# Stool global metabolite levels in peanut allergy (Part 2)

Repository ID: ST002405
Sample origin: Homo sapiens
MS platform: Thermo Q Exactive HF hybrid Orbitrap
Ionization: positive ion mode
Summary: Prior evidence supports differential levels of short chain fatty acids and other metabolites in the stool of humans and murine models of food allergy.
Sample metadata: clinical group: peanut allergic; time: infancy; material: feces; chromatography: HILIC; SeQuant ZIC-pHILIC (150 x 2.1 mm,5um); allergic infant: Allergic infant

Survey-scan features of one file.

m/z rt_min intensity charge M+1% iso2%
389.2412 9.92 2.5e5 - - -
159.1128 9.92 2.3e5 - - -
347.2268 9.92 2.2e5 - - -
300.1926 9.92 2.1e5 - - -
163.1330 9.92 2.1e5 - - -
300.1897 9.92 2.0e5 - - -
201.0874 9.92 1.8e5 - - -
146.1661 9.92 1.8e5 - - -
146.1810 9.95 7.1e5 - - -
600.2498 9.95 6.2e5 1 38 -
104.0712 9.95 5.3e5 - - -
146.5367 9.95 4.0e5 - - -
123.0407 9.95 3.9e5 - - -
568.2621 9.95 3.7e5 - - -
230.0781 9.95 3.6e5 - - -
229.1171 9.95 3.6e5 - - -
528.2271 9.95 3.5e5 - - -
223.1014 9.95 3.3e5 - - -
162.0762 9.95 2.9e5 - - -
291.1166 9.95 2.7e5 - - -
149.1249 9.95 2.5e5 - - -
242.0859 9.95 2.5e5 - - -
601.2519 9.95 2.4e5 - - -
379.1717 9.95 1.9e5 - - -
168.0657 9.95 1.9e5 - - -
96.2259 9.95 1.8e5 - - -
86.3608 9.95 1.4e5 - - -
146.5385 9.97 7.7e5 - - -
263.0705 9.97 5.6e5 - - -
230.0764 9.97 4.1e5 - - -
234.1077 9.97 2.0e5 - - -
146.1819 10.00 6.6e5 - - -
263.0682 10.00 6.4e5 - - -
145.7003 10.00 3.9e5 - - -
188.0354 10.00 2.5e5 - - -
177.1120 10.00 1.8e5 - - -
77.9412 10.00 1.6e5 - - -
96.2226 10.00 1.6e5 - - -
145.7314 10.03 3.3e5 - - -
728.3075 10.03 3.1e5 1 45 -
146.5053 10.03 3.0e5 - - -
146.0923 10.03 2.1e5 - - -
146.1410 10.03 2.1e5 - - -
213.1805 10.03 2.0e5 - - -
529.2320 10.03 1.9e5 - - -
502.2181 10.03 1.7e5 - - -
503.2175 10.03 1.6e5 - - -
149.0269 10.06 6.4e5 - - -
734.2663 10.06 5.2e5 1 34 -
356.2661 10.06 4.6e5 - - -
146.0977 10.06 4.4e5 - - -
356.0262 10.06 3.8e5 - - -
130.1591 10.06 3.4e5 - - -
175.1496 10.06 2.9e5 - - -
146.0902 10.06 2.7e5 - - -
205.0908 10.06 2.7e5 - - -
502.2113 10.06 2.6e5 - - -
84.0439 10.06 2.6e5 - - -
112.0761 10.06 2.5e5 - - -
241.0808 10.06 2.0e5 - - -
150.0587 10.06 2.0e5 - - -
558.2391 10.06 1.9e5 - - -
577.2361 10.06 1.8e5 - - -
370.1231 10.06 1.7e5 - - -
74.0243 10.06 1.6e5 - - -
167.0527 10.06 1.4e5 - - -
231.1443 10.08 2.2e5 - - -
318.1291 10.08 2.0e5 - - -
338.1329 10.08 1.9e5 - - -
384.1517 10.08 1.7e5 - - -
599.2166 10.08 1.5e5 - - -
226.1182 10.08 1.5e5 - - -
876.3300 10.08 1.5e5 - - -
354.5526 10.08 1.4e5 - - -
122.0849 10.08 1.4e5 - - -
90.0555 10.08 1.4e5 - - -
107.8827 10.08 1.2e5 - - -
174.0765 10.11 5.2e5 - - -
275.1247 10.11 3.0e5 - - -
175.0659 10.11 3.0e5 - - -
347.2306 10.11 2.7e5 - - -
379.1286 10.11 2.5e5 - - -
138.0554 10.11 2.5e5 - - -
204.0979 10.11 2.3e5 - - -
166.0148 10.11 2.2e5 - - -
176.1051 10.11 2.0e5 - - -
117.0913 10.11 2.0e5 - - -
231.1458 10.11 1.8e5 - - -
262.1291 10.11 1.8e5 - - -
577.2310 10.11 1.4e5 - - -
97.9918 10.11 1.4e5 - - -
457.1928 10.11 1.4e5 - - -
197.0900 10.11 1.3e5 - - -
356.0226 10.14 4.9e5 - - -
130.1596 10.14 4.2e5 - - -
84.0450 10.14 2.8e5 - - -
265.1099 10.14 2.4e5 - - -
102.0553 10.14 2.1e5 - - -
233.1126 10.14 1.6e5 - - -
190.1078 10.14 1.5e5 - - -
273.1071 10.14 1.4e5 - - -
201.6264 10.14 1.3e5 - - -
460.2095 10.16 8.2e5 1 21 -
256.0803 10.16 5.4e5 - - -
104.0519 10.16 4.4e5 - - -
192.0869 10.16 4.0e5 - - -
275.1222 10.16 3.9e5 - - -
282.1169 10.16 3.4e5 1 17 -
274.1872 10.16 2.3e5 - - -
145.0973 10.16 2.3e5 - - -
260.0890 10.16 1.8e5 - - -
100.0762 10.16 1.7e5 - - -
260.0866 10.16 1.6e5 - - -
318.1642 10.16 1.4e5 - - -
163.1164 10.16 1.4e5 - - -
814.3462 10.16 1.3e5 1 73 -
338.1359 10.16 1.3e5 - - -
735.2752 10.16 1.2e5 - - -
104.0899 10.19 4.3e5 - - -
282.1196 10.19 4.0e5 1 15 -
140.0342 10.19 1.9e5 - - -
355.2074 10.19 1.6e5 - - -
325.1583 10.19 1.5e5 - - -
143.0821 10.19 1.4e5 - - -
102.0551 10.19 1.3e5 - - -
141.0661 10.19 1.3e5 - - -
228.1062 10.19 1.2e5 - - -
256.0826 10.22 4.9e5 - - -
600.2529 10.22 4.2e5 - - -
480.2595 10.22 2.1e5 1 36 -
355.2109 10.22 1.4e5 - - -
223.1015 10.22 1.3e5 - - -
158.0928 10.22 1.3e5 - - -
342.1280 10.22 1.2e5 - - -
318.1675 10.22 1.2e5 - - -
216.0862 10.25 3.7e5 - - -
480.2546 10.25 3.0e5 1 26 -
229.1185 10.27 4.1e5 - - -
145.1343 10.27 3.1e5 - - -
189.1239 10.27 3.0e5 - - -
145.0978 10.27 2.8e5 - - -
246.1803 10.27 2.5e5 - - -
163.1332 10.27 1.7e5 - - -
171.1496 10.27 1.4e5 - - -
293.0807 10.27 1.2e5 - - -
297.1181 10.29 4.6e5 1 12 -
104.0903 10.29 4.2e5 - - -
130.0502 10.29 4.0e5 - - -
246.1824 10.29 2.5e5 - - -
233.1141 10.29 1.3e5 - - -
601.2522 10.29 1.3e5 - - -
163.0716 10.32 2.5e5 - - -
200.0558 10.35 1.5e5 - - -
234.1095 10.35 1.3e5 - - -
140.0346 10.37 7.8e5 - - -
247.1294 10.37 6.6e5 - - -
358.1505 10.37 5.8e5 - - -
297.1205 10.37 5.3e5 1 11 -
379.1323 10.37 3.2e5 - - -
204.1430 10.37 1.4e5 - - -
131.1184 10.37 1.2e5 - - -
218.0662 10.39 7.3e5 - - -
300.3381 10.39 1.9e5 - - -
209.0926 10.39 1.9e5 - - -
471.2075 10.42 6.9e5 - - -
116.0938 10.42 6.1e5 - - -
116.0483 10.42 3.0e5 - - -
625.2561 10.42 2.4e5 1 30 -
625.2607 10.42 2.3e5 1 32 -
139.0505 10.42 1.9e5 - - -
122.0847 10.42 1.7e5 - - -
217.1177 10.42 1.7e5 - - -
163.1333 10.42 1.5e5 - - -
88.0763 10.42 1.3e5 - - -
141.0661 10.42 1.3e5 - - -
389.2091 10.45 1.8e5 - - -
183.0870 10.45 1.2e5 - - -
247.1284 10.47 5.3e5 1 14 -
356.0258 10.47 2.1e5 - - -
159.0770 10.47 1.9e5 - - -
247.0917 10.47 1.8e5 - - -
311.1150 10.47 1.7e5 - - -
332.0942 10.47 1.7e5 - - -
342.1393 10.47 1.4e5 - - -
292.1039 10.49 2.4e5 - - -
247.0935 10.49 1.9e5 - - -
389.2136 10.49 1.7e5 - - -
274.0907 10.49 1.4e5 - - -
181.0972 10.49 1.2e5 - - -
279.0657 10.52 2.0e5 - - -
205.0686 10.52 1.8e5 - - -
274.0933 10.52 1.4e5 - - -
330.1313 10.52 1.3e5 - - -
193.0817 10.52 1.3e5 - - -
494.2013 10.52 1.2e5 - - -
224.1129 10.52 1.2e5 - - -
252.1076 10.54 6.7e5 1 8 -
305.0967 10.54 2.4e5 - - -
272.1252 10.54 2.3e5 1 19 -
234.1331 10.54 1.9e5 - - -
292.1013 10.54 1.6e5 - - -
205.0692 10.54 1.6e5 - - -
332.0967 10.54 1.6e5 - - -
193.0826 10.54 1.4e5 - - -
224.1136 10.54 1.3e5 - - -
328.1122 10.54 1.2e5 - - -
216.0871 10.56 7.7e5 1 6 -
176.0922 10.56 5.3e5 - - -
90.0556 10.56 3.6e5 - - -
171.1132 10.56 3.3e5 - - -
305.0993 10.56 2.2e5 - - -
214.0913 10.56 1.9e5 - - -
279.0635 10.56 1.8e5 - - -
231.1462 10.56 1.5e5 - - -
217.1186 10.56 1.3e5 - - -
83.0610 10.58 7.7e5 - - -
164.0673 10.58 6.3e5 1 9 -
220.1184 10.58 4.6e5 1 10 -
139.0182 10.58 4.4e5 - - -
303.2038 10.58 3.1e5 1 13 -
333.2120 10.58 2.9e5 - - -
258.1096 10.58 2.3e5 - - -
206.1027 10.61 5.8e5 - - -
303.2014 10.61 2.9e5 1 14 -
231.1443 10.61 1.4e5 - - -
228.1071 10.61 1.2e5 - - -
218.0664 10.63 1.4e5 - - -
333.2143 10.65 2.8e5 1 19 -
327.1283 10.65 1.7e5 1 18 -
145.1340 10.67 4.8e5 - - -
298.1047 10.67 2.4e5 1 15 -
298.1020 10.67 1.9e5 1 19 -
327.1313 10.67 1.7e5 1 18 -
130.1597 10.67 1.2e5 - - -
205.1187 10.72 5.0e5 1 9 -
162.1128 10.72 3.6e5 - - -
214.0909 10.72 1.5e5 - - -
129.0661 10.72 1.3e5 - - -
342.1412 10.72 1.2e5 - - -
133.0612 10.74 5.2e5 - - -
274.1862 10.74 4.3e5 1 13 -
203.0526 10.74 2.9e5 - - -
189.1234 10.74 1.4e5 - - -
105.0011 10.74 1.3e5 - - -
266.1247 10.74 1.2e5 - - -
123.0407 10.77 8.1e5 1 7 -
274.1883 10.77 4.7e5 1 12 -
120.0896 10.77 3.0e5 - - -
120.0414 10.77 2.3e5 - - -
166.0868 10.77 1.3e5 - - -
406.1336 10.79 5.0e5 1 15 -
203.0532 10.79 3.0e5 - - -
395.1866 10.79 2.7e5 1 25 -
120.0437 10.81 2.7e5 - - -
384.1480 10.81 2.5e5 - - -
401.1748 10.81 2.4e5 1 20 -
283.0401 10.81 1.6e5 - - -
218.1031 10.81 1.3e5 - - -
89.1080 10.81 1.3e5 - - -
206.1033 10.81 1.2e5 - - -
406.1303 10.84 5.5e5 1 14 -
180.0868 10.84 2.9e5 - - -
272.1228 10.84 2.4e5 - - -
175.0718 10.84 2.4e5 - - -
384.1521 10.84 2.0e5 - - -
503.2117 10.84 1.9e5 - - -
162.0764 10.84 1.9e5 - - -
213.1241 10.84 1.9e5 - - -
198.0970 10.84 1.8e5 - - -
283.0428 10.84 1.5e5 - - -
103.1235 10.84 1.5e5 - - -
164.0300 10.84 1.4e5 - - -
208.0824 10.84 1.3e5 - - -
267.0938 10.84 1.3e5 - - -
147.0770 10.84 1.2e5 - - -
871.3801 10.84 1.2e5 1 58 -
233.1144 10.84 1.2e5 - - -
246.1805 10.86 8.3e5 1 10 -
246.1819 10.86 8.2e5 1 10 -
395.1827 10.86 3.1e5 - - -
86.0971 10.86 2.7e5 - - -
408.1672 10.86 2.7e5 - - -
517.2485 10.86 2.6e5 1 26 -
683.2974 10.86 2.5e5 1 27 -
120.0910 10.86 2.4e5 - - -
360.2257 10.86 2.2e5 1 27 -
360.2223 10.86 2.1e5 1 29 -
341.1550 10.86 2.0e5 - - -
161.0925 10.86 1.9e5 - - -
341.1587 10.86 1.9e5 - - -
237.1152 10.86 1.7e5 - - -
475.2016 10.86 1.6e5 - - -
384.2087 10.86 1.5e5 - - -
102.0366 10.86 1.4e5 - - -
120.0179 10.86 1.4e5 - - -
475.2065 10.86 1.2e5 - - -
517.2532 10.89 3.1e5 1 22 -
84.0450 10.89 2.8e5 - - -
189.1243 10.89 1.6e5 - - -
503.2065 10.89 1.6e5 - - -
163.1333 10.89 1.5e5 - - -
120.0514 10.89 1.5e5 - - -
534.2653 10.89 1.3e5 - - -
121.0631 10.92 5.7e5 - - -
204.0873 10.92 3.4e5 - - -
119.7536 10.92 2.3e5 3 27 -
288.1202 10.92 2.0e5 - - -
142.0479 10.92 1.7e5 - - -
124.0729 10.92 1.4e5 - - -
375.2219 10.92 1.3e5 - - -
247.1834 10.92 1.2e5 - - -
120.1134 10.94 2.0e5 - - -
346.1589 10.94 1.9e5 - - -
234.0982 10.94 1.7e5 - - -
107.0659 10.94 1.6e5 - - -
217.0808 10.94 1.2e5 - - -
120.0795 10.96 1.9e5 - - -
176.0924 10.96 1.8e5 - - -
234.0961 10.96 1.6e5 - - -
267.0964 10.96 1.5e5 - - -
102.0367 10.96 1.5e5 - - -
377.1773 10.96 1.4e5 - - -
346.1627 10.96 1.3e5 - - -
157.0741 10.96 1.3e5 - - -
119.7548 10.96 1.2e5 - - -
118.0797 11.00 4.9e5 - - -
180.0872 11.00 2.8e5 - - -
198.0977 11.00 2.1e5 - - -
144.9827 11.00 2.0e5 - - -
162.0764 11.00 2.0e5 - - -
120.0185 11.00 1.5e5 - - -
361.2060 11.00 1.5e5 - - -
90.0920 11.00 1.4e5 - - -
401.1781 11.00 1.4e5 - - -
164.0299 11.00 1.3e5 - - -
359.1540 11.00 1.2e5 - - -
164.0854 11.02 5.1e5 - - -
86.0607 11.02 3.8e5 - - -
276.1928 11.02 3.5e5 - - -
145.1339 11.02 3.2e5 - - -
276.1904 11.02 3.2e5 - - -
113.1079 11.02 2.9e5 - - -
144.9826 11.02 2.5e5 - - -
217.0827 11.02 2.2e5 - - -
115.0506 11.02 1.9e5 - - -
178.0592 11.02 1.8e5 - - -
266.1217 11.02 1.6e5 - - -
120.1139 11.02 1.5e5 - - -
117.0914 11.02 1.4e5 - - -
316.1154 11.02 1.4e5 - - -
90.0705 11.02 1.3e5 - - -
90.0399 11.05 4.2e5 - - -
133.0611 11.05 4.1e5 - - -
164.0850 11.05 3.2e5 - - -
191.0779 11.05 1.9e5 - - -
288.1173 11.05 1.7e5 - - -
155.1546 11.05 1.6e5 - - -
264.1437 11.05 1.5e5 - - -
89.1081 11.05 1.4e5 - - -
236.1827 11.05 1.3e5 - - -
90.0709 11.07 5.7e5 - - -
300.3425 11.07 2.8e5 - - -
100.0763 11.07 1.7e5 - - -
214.0911 11.07 1.7e5 - - -
157.0743 11.07 1.3e5 - - -
127.1233 11.07 1.3e5 - - -
378.1490 11.09 7.8e5 1 17 -
204.0981 11.09 4.8e5 - - -
220.0820 11.09 4.6e5 - - -
421.2031 11.09 3.3e5 - - -
128.0709 11.09 3.2e5 - - -
551.2169 11.09 2.8e5 1 28 -
120.0427 11.09 2.7e5 - - -
171.1133 11.09 2.7e5 - - -
613.2859 11.09 2.5e5 - - -
352.2292 11.09 2.0e5 - - -
156.1117 11.09 1.2e5 - - -
429.1597 11.12 1.2e5 - - -
74.0972 11.12 1.2e5 - - -
354.2863 11.12 1.2e5 - - -
231.0981 11.14 6.1e5 1 14 -
613.2804 11.14 4.0e5 1 29 -
259.0157 11.14 3.7e5 - - -
90.0473 11.14 2.6e5 - - -
90.0244 11.14 1.8e5 - - -
265.1214 11.14 1.8e5 - - -
228.1070 11.14 1.4e5 - - -
110.0606 11.14 1.3e5 - - -
146.0490 11.14 1.2e5 - - -
259.1673 11.16 4.6e5 - - -
90.0465 11.16 2.0e5 - - -
97.9917 11.16 1.3e5 - - -
90.0652 11.16 1.2e5 - - -
131.1182 11.16 1.2e5 - - -
247.0916 11.19 7.9e5 1 10 -
422.1746 11.19 3.4e5 1 9 -
503.1970 11.19 2.8e5 - - -
606.2232 11.19 2.3e5 - - -
352.1453 11.19 1.8e5 - - -
277.1210 11.19 1.8e5 - - -
